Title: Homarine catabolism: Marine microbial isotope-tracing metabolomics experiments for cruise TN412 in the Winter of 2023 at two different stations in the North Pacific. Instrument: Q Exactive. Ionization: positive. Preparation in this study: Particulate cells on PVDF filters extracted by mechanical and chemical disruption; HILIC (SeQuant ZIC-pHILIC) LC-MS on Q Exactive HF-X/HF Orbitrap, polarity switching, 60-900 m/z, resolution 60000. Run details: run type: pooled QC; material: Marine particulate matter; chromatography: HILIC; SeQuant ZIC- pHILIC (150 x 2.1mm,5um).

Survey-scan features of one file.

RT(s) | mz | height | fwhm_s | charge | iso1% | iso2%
897 | 74.061 | 1.8e5 | 33 | - | - | -
898 | 61.040 | 3.4e5 | 14 | - | - | -
898 | 224.979 | 8.1e4 | 6 | - | - | -
898 | 243.978 | 3.5e4 | 11 | - | - | -
899 | 348.967 | 9.9e4 | 5 | - | - | -
899 | 396.914 | 3.9e4 | 29 | - | - | -
899 | 282.030 | 3.5e4 | 48 | - | - | -
899 | 170.027 | 3.3e4 | 95 | - | - | -
900 | 124.051 | 3.4e4 | 23 | - | - | -
902 | 91.543 | 7.7e4 | 42 | - | - | -
902 | 177.948 | 5.3e4 | 26 | - | - | -
903 | 95.546 | 4.2e4 | 22 | - | - | -
904 | 292.942 | 1.9e5 | 21 | - | - | -
904 | 254.961 | 7.1e4 | 17 | - | - | -
904 | 823.492 | 4.9e4 | 7 | - | - | -
904 | 708.497 | 3.9e4 | 8 | - | - | -
905 | 365.011 | 2.3e5 | 11 | - | - | -
905 | 650.501 | 2.1e5 | 10 | 1 | 53 | -
905 | 260.001 | 1.6e5 | 28 | - | - | -
905 | 469.918 | 1.2e5 | 11 | - | - | -
905 | 249.020 | 8.9e4 | 16 | - | - | -
905 | 250.026 | 8.7e4 | 11 | - | - | -
905 | 135.032 | 8.5e4 | 17 | - | - | -
905 | 113.109 | 7.7e4 | 63 | - | - | -
905 | 220.024 | 6.6e4 | 22 | - | - | -
905 | 583.916 | 6.3e4 | 12 | - | - | -
905 | 284.295 | 5.8e4 | 69 | - | - | -
905 | 364.014 | 5.3e4 | 13 | - | - | -
905 | 511.895 | 5.0e4 | 33 | - | - | -
905 | 246.028 | 4.7e4 | 30 | - | - | -
905 | 279.961 | 4.3e4 | 20 | - | - | -
905 | 680.883 | 4.0e4 | 9 | - | - | -
905 | 678.887 | 3.8e4 | 13 | - | - | -
905 | 826.985 | 3.7e4 | 7 | - | - | -
905 | 367.971 | 3.4e4 | 22 | - | - | -
906 | 95.044 | 2.9e5 | 43 | - | - | -
906 | 575.977 | 2.1e5 | 13 | 1 | 12 | 41
906 | 460.983 | 1.8e5 | 12 | - | - | -
906 | 293.991 | 1.5e5 | 20 | 1 | 19 | -
906 | 765.495 | 1.5e5 | 11 | 1 | 71 | 34
906 | 481.904 | 1.0e5 | 16 | - | - | -
906 | 699.907 | 8.7e4 | 13 | - | - | -
906 | 584.913 | 8.4e4 | 13 | - | - | -
906 | 880.488 | 8.1e4 | 11 | - | - | -
906 | 134.025 | 7.8e4 | 15 | - | - | -
906 | 280.958 | 5.6e4 | 14 | - | - | -
906 | 814.901 | 5.1e4 | 11 | - | - | -
906 | 497.867 | 4.6e4 | 12 | - | - | -
906 | 568.836 | 4.6e4 | 32 | - | - | -
906 | 711.891 | 4.5e4 | 10 | - | - | -
906 | 711.991 | 4.0e4 | 9 | - | - | -
906 | 97.089 | 4.0e4 | 29 | - | - | -
906 | 111.039 | 3.8e4 | 6 | - | - | -
906 | 252.964 | 2.9e5 | 20 | - | - | -
906 | 494.869 | 2.7e5 | 33 | 1 | 32 | -
906 | 367.959 | 2.4e5 | 16 | - | - | -
906 | 223.005 | 2.4e5 | 29 | - | - | -
906 | 94.546 | 2.2e5 | 7 | - | - | -
906 | 448.899 | 2.2e5 | 16 | 1 | 15 | -
906 | 366.909 | 1.7e5 | 17 | - | - | -
906 | 116.001 | 1.6e5 | 16 | - | - | -
906 | 232.991 | 1.6e5 | 16 | - | - | -
906 | 137.983 | 1.5e5 | 23 | - | - | -
906 | 422.898 | 9.1e4 | 37 | - | - | -
906 | 535.506 | 9.1e4 | 11 | - | - | -
906 | 369.955 | 7.2e4 | 13 | - | - | -
906 | 690.970 | 6.9e4 | 9 | - | - | -
906 | 197.992 | 6.7e4 | 27 | - | - | -
906 | 421.902 | 6.6e4 | 20 | - | - | -
906 | 536.505 | 5.3e4 | 12 | - | - | -
906 | 683.829 | 4.6e4 | 21 | - | - | -
906 | 462.978 | 4.5e4 | 9 | - | - | -
906 | 765.993 | 4.4e4 | 6 | - | - | -
907 | 218.975 | 2.6e5 | 31 | - | - | -
907 | 824.988 | 1.6e5 | 12 | - | - | -
907 | 134.027 | 8.9e4 | 13 | - | - | -
907 | 596.897 | 8.2e4 | 13 | - | - | -
907 | 270.975 | 7.7e4 | 16 | - | - | -
907 | 107.071 | 4.4e4 | 14 | - | - | -
907 | 354.925 | 4.4e4 | 19 | - | - | -
907 | 231.994 | 3.3e4 | 13 | - | - | -
908 | 823.990 | 1.6e5 | 12 | - | - | -
908 | 103.051 | 8.4e4 | 13 | - | - | -
908 | 73.532 | 8.1e4 | 21 | - | - | -
908 | 345.989 | 7.1e4 | 12 | - | - | -
908 | 102.034 | 4.9e4 | 16 | - | - | -
908 | 710.994 | 4.3e4 | 6 | - | - | -
908 | 596.997 | 3.8e4 | 11 | - | - | -
908 | 278.969 | 3.6e4 | 22 | - | - | -
908 | 596.001 | 3.6e4 | 8 | - | - | -
909 | 468.922 | 9.8e4 | 18 | - | - | -
909 | 450.896 | 5.5e4 | 18 | - | - | -
909 | 585.862 | 5.3e4 | 16 | - | - | -
909 | 609.862 | 4.4e4 | 17 | - | - | -
909 | 235.950 | 3.6e4 | 22 | - | - | -
910 | 94.546 | 1.7e5 | 14 | - | - | -
910 | 370.939 | 1.4e5 | 20 | - | - | -
910 | 112.062 | 5.5e4 | 5 | - | - | -
910 | 178.997 | 5.0e4 | 25 | - | - | -
910 | 253.965 | 4.8e4 | 17 | - | - | -
